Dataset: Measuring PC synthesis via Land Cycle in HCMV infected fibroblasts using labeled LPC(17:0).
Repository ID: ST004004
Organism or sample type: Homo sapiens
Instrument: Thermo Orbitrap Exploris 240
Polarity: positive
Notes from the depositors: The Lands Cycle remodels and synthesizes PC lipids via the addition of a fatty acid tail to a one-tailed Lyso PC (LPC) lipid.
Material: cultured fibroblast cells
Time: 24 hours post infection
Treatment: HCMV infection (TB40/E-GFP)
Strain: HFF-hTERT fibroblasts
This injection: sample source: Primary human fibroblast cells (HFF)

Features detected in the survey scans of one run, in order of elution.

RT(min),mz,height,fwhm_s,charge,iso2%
12.43,784.5821,9.1e4,3,-,-
12.43,892.8680,7.3e4,4,-,-
12.44,764.7271,5.9e5,6,1,-
12.44,715.5784,5.4e5,6,1,-
12.44,1371.2660,1.8e5,4,1,-
12.44,767.5917,1.3e5,5,-,-
12.44,1089.8824,8.0e4,5,-,-
12.46,940.8317,5.3e5,10,1,-
12.46,945.7871,1.4e5,7,1,-
12.46,1364.2213,1.1e5,3,1,-
12.46,441.2977,9.3e4,81,-,-
12.46,1340.2135,8.3e4,8,-,-
12.47,908.8043,2.7e5,8,1,-
12.47,882.7890,2.1e5,8,1,-
12.47,1024.9259,1.9e5,10,1,-
12.47,966.8834,1.3e5,7,1,-
12.47,901.7244,1.0e5,55,-,-
12.47,887.7450,9.4e4,6,-,-
12.47,913.7604,8.2e4,8,-,-
12.47,906.2579,7.3e4,27,-,-
12.47,288.9219,6.3e4,85,-,-
12.47,665.3081,5.7e4,11,-,-
12.48,895.7714,2.7e5,9,-,-
12.48,1795.4853,1.7e5,4,1,-
12.48,992.8991,1.5e5,8,1,-
12.48,1048.9253,1.3e5,12,1,-
12.48,429.1455,1.1e5,106,-,-
12.48,907.2582,9.3e4,8,1,-
12.50,834.7900,1.3e5,11,1,-
12.50,619.6384,1.0e5,10,-,-
12.51,675.6046,3.4e5,6,1,-
12.51,983.8026,1.9e5,11,1,28
12.51,1052.8631,1.4e5,16,1,-
12.51,670.6494,1.4e5,5,1,-
12.51,425.1742,1.1e5,240,-,-
12.51,911.7450,8.8e4,7,-,-
12.51,662.6807,6.5e4,7,-,-
12.51,751.5612,6.4e4,15,-,-
12.53,854.7738,4.2e5,4,1,24
12.53,775.6355,2.9e5,5,1,-
